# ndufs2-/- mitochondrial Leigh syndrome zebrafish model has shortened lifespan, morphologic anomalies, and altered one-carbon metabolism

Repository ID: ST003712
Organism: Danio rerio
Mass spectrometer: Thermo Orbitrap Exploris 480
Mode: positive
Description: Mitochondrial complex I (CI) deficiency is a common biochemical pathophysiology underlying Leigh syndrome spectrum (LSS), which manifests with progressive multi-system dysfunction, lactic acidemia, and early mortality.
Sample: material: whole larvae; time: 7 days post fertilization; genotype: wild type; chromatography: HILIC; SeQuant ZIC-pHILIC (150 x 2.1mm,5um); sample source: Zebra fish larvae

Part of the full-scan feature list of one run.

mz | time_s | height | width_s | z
824.674 | 86 | 3.2e5 | 23 | -
615.724 | 86 | 2.8e5 | 9 | -
478.330 | 88 | 9.9e5 | 16 | 1
217.105 | 88 | 9.5e5 | 7 | -
212.150 | 88 | 9.0e5 | 7 | -
482.313 | 88 | 5.9e5 | 11 | -
132.102 | 88 | 4.7e5 | 19 | -
1030.656 | 88 | 4.4e5 | 13 | -
454.267 | 88 | 4.1e5 | 14 | -
524.383 | 88 | 3.8e5 | 26 | -
90.091 | 88 | 3.7e5 | 39 | -
374.239 | 88 | 3.1e5 | 7 | -
177.112 | 88 | 2.9e5 | 11 | -
552.348 | 89 | 1.2e6 | 20 | -
506.325 | 89 | 1.0e6 | 20 | -
436.282 | 89 | 9.4e5 | 9 | -
524.362 | 89 | 8.0e5 | 24 | -
239.080 | 89 | 7.8e5 | 6 | -
510.393 | 89 | 6.6e5 | 22 | -
381.316 | 89 | 5.3e5 | 23 | -
601.049 | 89 | 4.3e5 | 10 | -
456.281 | 89 | 3.5e5 | 10 | -
498.298 | 89 | 2.6e5 | 9 | -
475.340 | 90 | 6.3e5 | 26 | -
567.351 | 90 | 5.9e5 | 16 | -
496.312 | 90 | 5.3e5 | 10 | -
453.318 | 90 | 5.2e5 | 17 | -
491.314 | 90 | 4.1e5 | 17 | -
1099.677 | 90 | 4.0e5 | 7 | -
571.271 | 90 | 3.5e5 | 19 | -
372.312 | 90 | 3.4e5 | 10 | -
291.232 | 90 | 3.1e5 | 14 | -
499.348 | 92 | 1.3e6 | 17 | -
985.666 | 92 | 7.9e5 | 14 | 1
462.299 | 92 | 6.3e5 | 19 | -
496.365 | 92 | 5.4e5 | 20 | -
1058.603 | 92 | 5.2e5 | 14 | -
482.334 | 92 | 5.1e5 | 23 | -
1007.612 | 92 | 4.6e5 | 17 | -
1002.693 | 92 | 4.6e5 | 9 | -
1056.680 | 92 | 4.4e5 | 14 | -
555.297 | 92 | 4.1e5 | 17 | -
435.348 | 93 | 1.3e6 | 19 | 1
482.337 | 93 | 9.0e5 | 17 | -
185.165 | 93 | 8.2e5 | 17 | -
193.157 | 93 | 7.3e5 | 13 | -
502.294 | 93 | 6.1e5 | 20 | -
562.344 | 93 | 5.8e5 | 6 | -
1065.623 | 93 | 5.1e5 | 13 | -
327.290 | 93 | 5.0e5 | 17 | -
88.112 | 93 | 4.1e5 | 36 | -
645.419 | 93 | 3.3e5 | 13 | -
370.296 | 93 | 3.3e5 | 14 | -
226.776 | 93 | 2.5e5 | 17 | -
194.164 | 95 | 1.1e6 | 14 | -
970.607 | 95 | 1.0e6 | 14 | 1
497.294 | 95 | 1.0e6 | 19 | -
934.676 | 95 | 7.5e5 | 16 | 1
362.211 | 95 | 7.2e5 | 9 | -
415.292 | 95 | 7.2e5 | 9 | -
789.452 | 95 | 6.3e5 | 10 | -
214.142 | 95 | 6.2e5 | 14 | -
529.313 | 95 | 5.9e5 | 21 | -
641.388 | 95 | 5.2e5 | 10 | -
961.627 | 95 | 5.2e5 | 11 | -
947.648 | 95 | 5.1e5 | 16 | -
356.280 | 95 | 5.1e5 | 19 | -
159.117 | 95 | 3.6e5 | 14 | -
1000.617 | 95 | 2.9e5 | 10 | -
134.081 | 96 | 1.4e6 | 7 | -
240.233 | 96 | 1.4e6 | 9 | -
476.276 | 96 | 1.3e6 | 10 | -
468.346 | 96 | 1.2e6 | 17 | 1
891.585 | 96 | 1.1e6 | 7 | 1
104.071 | 96 | 1.0e6 | 10 | -
500.278 | 96 | 9.6e5 | 16 | 1
512.372 | 96 | 9.4e5 | 11 | -
481.349 | 96 | 8.4e5 | 22 | -
509.344 | 96 | 8.2e5 | 22 | -
492.250 | 96 | 7.8e5 | 7 | -
463.260 | 96 | 7.7e5 | 6 | -
906.645 | 96 | 7.4e5 | 10 | 1
452.278 | 96 | 7.3e5 | 9 | -
566.310 | 96 | 7.2e5 | 14 | -
933.632 | 96 | 7.0e5 | 16 | 1
300.290 | 96 | 6.9e5 | 19 | -
260.161 | 96 | 6.7e5 | 7 | -
339.290 | 96 | 6.6e5 | 13 | -
227.176 | 96 | 6.4e5 | 6 | -
213.160 | 96 | 5.9e5 | 11 | -
979.666 | 96 | 5.5e5 | 10 | -
219.134 | 96 | 5.4e5 | 7 | -
979.581 | 96 | 5.2e5 | 7 | -
578.339 | 96 | 4.5e5 | 6 | -
506.361 | 96 | 4.2e5 | 14 | -
556.341 | 96 | 4.1e5 | 27 | -
1008.615 | 96 | 3.8e5 | 11 | -
548.327 | 96 | 3.7e5 | 13 | -
304.301 | 96 | 3.5e5 | 11 | -
230.141 | 96 | 3.4e5 | 30 | -
382.319 | 96 | 3.2e5 | 9 | -
310.275 | 96 | 3.1e5 | 20 | -
508.283 | 96 | 2.6e5 | 24 | -
450.299 | 96 | 2.5e5 | 13 | -
312.218 | 98 | 1.5e6 | 4 | -
402.359 | 98 | 1.5e6 | 10 | 1
124.087 | 98 | 1.4e6 | 7 | -
472.278 | 98 | 1.3e6 | 6 | -
282.280 | 98 | 1.2e6 | 19 | 1
430.390 | 98 | 1.1e6 | 7 | -
190.144 | 98 | 1.1e6 | 6 | -
336.192 | 98 | 1.1e6 | 4 | -
366.203 | 98 | 1.0e6 | 10 | -
376.224 | 98 | 9.6e5 | 6 | -
310.311 | 98 | 8.5e5 | 20 | -
316.249 | 98 | 8.2e5 | 6 | -
401.277 | 98 | 7.7e5 | 6 | -
534.313 | 98 | 7.0e5 | 6 | -
387.261 | 98 | 6.8e5 | 6 | -
552.294 | 98 | 6.1e5 | 6 | -
560.336 | 98 | 5.6e5 | 7 | -
86.097 | 98 | 5.5e5 | 9 | -
532.335 | 98 | 5.3e5 | 6 | -
424.283 | 98 | 5.2e5 | 11 | -
374.291 | 98 | 5.2e5 | 6 | -
440.278 | 98 | 5.0e5 | 13 | -
302.233 | 98 | 4.8e5 | 4 | -
472.314 | 98 | 4.1e5 | 9 | -
510.330 | 98 | 3.9e5 | 6 | -
90.055 | 98 | 3.8e5 | 20 | -
131.163 | 98 | 3.4e5 | 37 | -
266.285 | 98 | 3.2e5 | 6 | -
466.294 | 98 | 3.1e5 | 11 | -
933.596 | 98 | 2.9e5 | 10 | -
566.337 | 99 | 8.2e5 | 4 | -
286.202 | 99 | 7.5e5 | 7 | -
385.275 | 99 | 7.2e5 | 20 | -
446.261 | 99 | 6.6e5 | 4 | -
393.241 | 99 | 4.6e5 | 14 | -
415.322 | 99 | 4.2e5 | 6 | -
453.358 | 99 | 4.1e5 | 19 | -
346.260 | 99 | 2.8e5 | 13 | -
979.602 | 100 | 1.3e6 | 9 | 1
480.279 | 100 | 1.3e6 | 7 | -
1007.633 | 100 | 1.1e6 | 11 | 1
572.299 | 100 | 1.1e6 | 10 | 1
123.056 | 100 | 1.1e6 | 19 | -
1058.623 | 100 | 1.0e6 | 7 | 1
421.272 | 100 | 1.0e6 | 14 | 1
524.299 | 100 | 9.6e5 | 7 | 1
462.268 | 100 | 9.3e5 | 7 | -
880.514 | 100 | 8.4e5 | 11 | 1
540.331 | 100 | 6.9e5 | 10 | 1
354.301 | 100 | 3.8e5 | 10 | -
746.534 | 100 | 3.4e5 | 11 | -
583.325 | 100 | 3.3e5 | 6 | -
762.529 | 100 | 2.8e5 | 11 | -
534.347 | 100 | 2.8e5 | 7 | -
1052.605 | 100 | 2.4e5 | 7 | -
964.610 | 100 | 2.1e5 | 9 | -
651.536 | 102 | 3.8e5 | 22 | 1
598.315 | 102 | 2.9e5 | 7 | -
274.202 | 102 | 2.9e5 | 7 | -
810.530 | 102 | 2.8e5 | 7 | -
552.273 | 102 | 2.0e5 | 7 | -
301.213 | 103 | 2.5e5 | 10 | -
526.328 | 103 | 1.9e5 | 10 | -
791.564 | 103 | 1.8e5 | 11 | -
744.555 | 103 | 1.7e5 | 24 | -
738.508 | 103 | 1.3e5 | 24 | -
474.269 | 105 | 2.4e5 | 22 | -
839.565 | 105 | 1.9e5 | 19 | -
633.398 | 105 | 1.3e5 | 20 | -
836.619 | 105 | 1.2e5 | 34 | -
904.593 | 105 | 1.2e5 | 52 | -
816.650 | 105 | 1.1e5 | 49 | -
582.425 | 106 | 2.0e5 | 9 | -
623.504 | 106 | 1.5e5 | 64 | -
163.133 | 106 | 1.2e5 | 39 | -
260.186 | 108 | 1.1e6 | 19 | -
818.640 | 108 | 1.0e6 | 20 | 1
508.304 | 108 | 7.8e5 | 13 | -
864.624 | 108 | 3.7e5 | 17 | 1
627.536 | 108 | 3.2e5 | 74 | -
846.671 | 108 | 1.8e5 | 13 | -
272.186 | 108 | 1.8e5 | 19 | -
113.071 | 108 | 1.4e5 | 16 | -
785.590 | 108 | 1.3e5 | 20 | -
478.198 | 108 | 1.2e5 | 9 | -
820.623 | 108 | 1.1e5 | 34 | -
89.619 | 108 | 1.1e5 | 49 | -
784.577 | 108 | 1.1e5 | 69 | -
767.579 | 108 | 1.0e5 | 20 | -
152.082 | 108 | 9.4e4 | 144 | -
549.300 | 109 | 2.0e5 | 26 | -
442.257 | 109 | 1.5e5 | 17 | -
548.276 | 109 | 1.2e5 | 67 | -
630.422 | 109 | 8.7e4 | 10 | -
268.133 | 112 | 1.9e5 | 57 | -
821.590 | 112 | 1.2e5 | 30 | 1
